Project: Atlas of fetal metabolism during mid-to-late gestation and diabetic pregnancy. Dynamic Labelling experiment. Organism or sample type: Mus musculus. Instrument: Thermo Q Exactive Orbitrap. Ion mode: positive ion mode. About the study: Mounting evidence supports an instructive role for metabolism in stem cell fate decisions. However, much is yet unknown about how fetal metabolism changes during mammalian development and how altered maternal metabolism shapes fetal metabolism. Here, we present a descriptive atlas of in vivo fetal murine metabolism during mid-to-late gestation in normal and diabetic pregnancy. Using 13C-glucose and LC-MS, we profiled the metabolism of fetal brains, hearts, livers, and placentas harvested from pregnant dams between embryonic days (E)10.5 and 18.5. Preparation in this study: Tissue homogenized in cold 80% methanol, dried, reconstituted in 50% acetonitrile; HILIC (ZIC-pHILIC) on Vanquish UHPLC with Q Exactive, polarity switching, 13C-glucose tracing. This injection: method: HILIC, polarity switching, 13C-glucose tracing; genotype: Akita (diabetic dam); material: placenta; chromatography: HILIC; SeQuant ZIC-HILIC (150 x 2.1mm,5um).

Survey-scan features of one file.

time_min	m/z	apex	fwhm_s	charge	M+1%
3.05	273.0446	6.4e3	17	-	-
3.05	362.0217	6.2e3	61	-	-
3.05	324.0905	6.1e3	51	-	-
3.05	258.0728	5.8e3	20	-	-
3.05	205.1178	5.5e3	40	-	-
3.05	276.1430	4.3e3	51	-	-
3.05	220.1813	3.8e3	57	-	-
3.05	72.0448	3.5e3	44	-	-
3.11	154.0606	1.8e4	27	-	-
3.11	200.0911	7.8e3	37	-	-
3.11	305.0841	6.4e3	37	-	-
3.11	290.1950	6.3e3	47	-	-
3.11	188.0371	5.7e3	30	-	-
3.11	377.1439	5.5e3	24	-	-
3.11	156.9480	4.9e3	27	-	-
3.11	117.0546	4.0e3	14	-	-
3.11	445.1626	3.9e3	27	-	-
3.11	250.9991	3.4e3	31	-	-
3.17	162.9973	1.3e4	20	-	-
3.17	211.9957	1.2e4	24	-	-
3.17	283.1023	7.2e3	23	-	-
3.17	168.0320	6.9e3	20	-	-
3.17	312.1287	5.6e3	27	-	-
3.17	180.0874	4.9e3	24	-	-
3.17	234.9815	4.8e3	17	-	-
3.17	204.0860	4.6e3	30	-	-
3.17	308.0840	3.7e3	14	-	-
3.17	334.1111	3.7e3	30	-	-
3.17	87.0556	3.2e3	33	-	-
3.22	151.0610	5.9e4	27	-	-
3.22	319.1637	3.3e4	37	1	19
3.22	126.0217	1.6e4	27	-	-
3.22	239.1016	1.4e4	23	-	-
3.22	113.0708	8.2e3	50	-	-
3.22	146.0807	7.5e3	47	-	-
3.22	288.1794	7.4e3	61	-	-
3.22	328.1376	7.3e3	67	-	-
3.22	176.0701	4.6e3	13	-	-
3.22	156.0650	4.3e3	37	-	-
3.27	113.0344	3.2e4	30	-	-
3.27	160.1327	2.6e4	37	-	-
3.27	114.1186	1.5e4	140	-	-
3.27	631.8004	8.4e3	17	-	-
3.27	253.0923	7.1e3	20	-	-
3.27	238.0700	6.0e3	20	-	-
3.27	94.0653	3.8e3	54	-	-
3.33	120.0654	2.0e4	47	-	-
3.33	156.9979	1.3e4	16	-	-
3.33	180.0319	9.0e3	26	-	-
3.33	84.0811	6.1e3	74	-	-
3.33	218.1015	3.2e3	27	-	-
3.39	103.0543	5.6e4	37	-	-
3.39	294.1533	1.7e4	64	-	-
3.39	131.0487	1.4e4	37	-	-
3.39	372.0759	1.3e4	30	-	-
3.39	268.1170	1.1e4	23	-	-
3.39	310.1636	1.1e4	44	-	-
3.39	80.9482	1.0e4	43	-	-
3.39	479.1893	9.0e3	23	-	-
3.39	290.0845	7.8e3	20	-	-
3.39	398.8387	4.3e3	33	-	-
3.39	335.1561	4.1e3	34	-	-
3.39	214.0635	3.8e3	30	-	-
3.39	365.1258	3.5e3	33	-	-
3.39	81.0451	3.3e3	20	-	-
3.44	256.1168	5.1e4	40	1	13
3.44	274.1636	2.8e4	47	-	-
3.44	269.0999	2.4e4	27	-	-
3.44	224.0730	5.9e3	23	-	-
3.44	258.1075	5.1e3	23	-	-
3.44	294.0991	4.4e3	23	-	-
3.44	82.9452	4.0e3	34	-	-
3.44	284.8621	4.0e3	23	-	-
3.44	209.0591	3.7e3	33	-	-
3.44	148.0339	2.5e3	23	-	-
3.50	214.1429	6.3e3	40	-	-
3.50	257.1123	5.1e3	27	-	-
3.50	112.0991	4.6e3	84	-	-
3.50	135.0025	4.0e3	16	-	-
3.50	371.0793	3.9e3	16	-	-
3.50	278.9679	3.8e3	13	-	-
3.50	133.1008	3.2e3	47	-	-
3.50	308.8486	3.1e3	27	-	-
3.50	269.9901	3.0e3	20	-	-
3.55	316.1353	5.5e3	47	-	-
3.55	191.1635	4.9e3	50	-	-
3.55	112.1244	4.8e3	37	-	-
3.55	116.1068	4.6e3	78	-	-
3.55	314.0160	3.7e3	27	-	-
3.55	252.0531	3.2e3	13	-	-
3.61	98.9843	4.6e3	91	-	-
3.61	302.1583	4.2e3	40	-	-
3.61	100.0217	3.2e3	14	-	-
3.66	319.1386	2.7e4	34	1	17
3.66	146.0265	1.1e4	23	-	-
3.66	164.0370	9.1e3	23	-	-
3.66	137.0585	7.2e3	30	-	-
3.66	139.0418	7.0e3	20	-	-
3.66	330.0581	6.3e3	40	-	-
3.66	226.0677	4.5e3	17	-	-
3.66	275.1668	4.2e3	37	-	-
3.66	171.1006	3.4e3	14	-	-
3.72	112.1081	3.6e4	71	-	-
3.72	125.0819	1.6e4	13	-	-
3.72	150.1121	1.6e4	10	-	-
3.72	74.0605	1.4e4	144	-	-
3.72	140.9586	6.5e3	43	-	-
3.72	231.1410	6.0e3	37	-	-
3.78	204.0431	7.5e4	30	-	-
3.78	126.0659	2.9e4	33	-	-
3.78	172.1518	2.8e4	24	-	-
3.78	206.1016	1.9e4	30	-	-
3.78	310.1382	6.6e3	43	-	-
3.78	203.0806	5.3e3	24	-	-
3.84	209.0679	5.4e4	13	-	-
3.84	284.2934	4.5e4	13	-	-
3.84	146.1171	2.8e4	30	-	-
3.84	228.0969	2.7e4	33	-	-
3.84	250.0418	2.6e4	10	-	-
3.84	158.0808	2.3e4	50	-	-
3.84	197.9801	2.0e4	16	-	-
3.84	158.1078	1.8e4	16	-	-
3.84	154.0857	1.8e4	43	-	-
3.84	192.1012	1.7e4	37	-	-
3.84	215.0759	1.7e4	16	-	-
3.84	324.1275	1.5e4	27	-	-
3.84	115.0631	1.5e4	24	-	-
3.84	188.0911	1.2e4	37	-	-
3.84	316.0129	1.2e4	10	-	-
3.84	319.1930	1.2e4	37	-	-
3.84	218.1488	1.1e4	27	-	-
3.84	212.0738	1.0e4	30	-	-
3.84	291.0475	1.0e4	17	-	-
3.84	275.0737	9.1e3	20	-	-
3.84	171.1374	8.3e3	134	-	-
3.84	74.0969	8.1e3	134	-	-
3.84	118.0498	7.3e3	20	-	-
3.84	121.0646	7.1e3	37	-	-
3.84	346.1090	6.4e3	20	-	-
3.84	181.1216	6.1e3	84	-	-
3.84	283.1737	6.0e3	54	-	-
3.84	362.0839	5.9e3	20	-	-
3.84	76.0397	5.8e3	37	-	-
3.84	219.1355	5.6e3	27	-	-
3.84	215.1017	5.5e3	64	-	-
3.84	96.0787	5.2e3	53	-	-
3.84	118.0683	4.5e3	67	-	-
3.89	219.0967	6.1e4	30	-	-
3.89	230.1377	5.9e4	37	-	-
3.89	158.1098	5.6e4	16	-	-
3.89	187.1071	4.4e4	20	-	-
3.89	161.0915	3.0e4	16	-	-
3.89	136.0478	2.2e4	24	-	-
3.89	255.1327	1.9e4	37	-	-
3.89	217.1172	1.8e4	23	-	-
3.89	248.0631	1.6e4	20	-	-
3.89	181.0521	1.6e4	23	-	-
3.89	202.0703	1.1e4	23	-	-
3.89	114.0617	1.1e4	16	-	-
3.89	124.0867	9.8e3	63	-	-
3.89	163.0417	9.7e3	17	-	-
3.89	417.1960	8.1e3	13	-	-
3.89	149.0805	7.9e3	20	-	-
3.89	329.0036	7.7e3	87	-	-
3.89	156.0762	7.6e3	47	-	-
3.89	186.0867	7.0e3	23	-	-
3.89	152.0562	6.8e3	23	-	-
3.89	198.1119	6.5e3	40	-	-
3.89	152.0216	6.1e3	16	-	-
3.89	222.1065	5.7e3	23	-	-
3.89	188.0535	5.7e3	17	-	-
3.89	157.1220	4.1e3	27	-	-
3.89	332.1839	4.0e3	43	-	-
3.94	158.1108	5.6e4	27	-	-
3.94	132.1014	5.5e4	10	-	-
3.94	144.1013	4.2e4	13	-	-
3.94	226.0812	3.9e4	23	-	-
3.94	198.0865	3.5e4	27	-	-
3.94	138.0488	3.2e4	13	-	-
3.94	159.1141	2.2e4	30	-	-
3.94	241.0783	1.8e4	34	-	-
3.94	158.1258	1.8e4	23	-	-
3.94	159.0646	1.5e4	30	-	-
3.94	267.1327	1.2e4	27	-	-
3.94	110.0965	1.0e4	134	-	-
3.94	296.1477	7.9e3	30	-	-
3.94	218.1468	7.8e3	30	-	-
3.94	114.0702	7.7e3	16	-	-
3.94	261.2161	6.3e3	20	-	-
3.94	170.0919	5.3e3	20	-	-
3.94	258.2780	5.0e3	57	-	-
3.94	274.0907	4.9e3	23	-	-
3.94	156.1379	4.6e3	74	-	-
3.94	133.0603	3.9e3	20	-	-
3.94	153.1381	3.8e3	71	-	-
4.00	229.1537	4.0e4	37	1	14
4.00	113.0345	3.2e4	20	-	-
4.00	289.0394	1.9e4	20	-	-
4.00	189.0725	1.8e4	23	-	-
4.00	290.8829	1.2e4	23	-	-
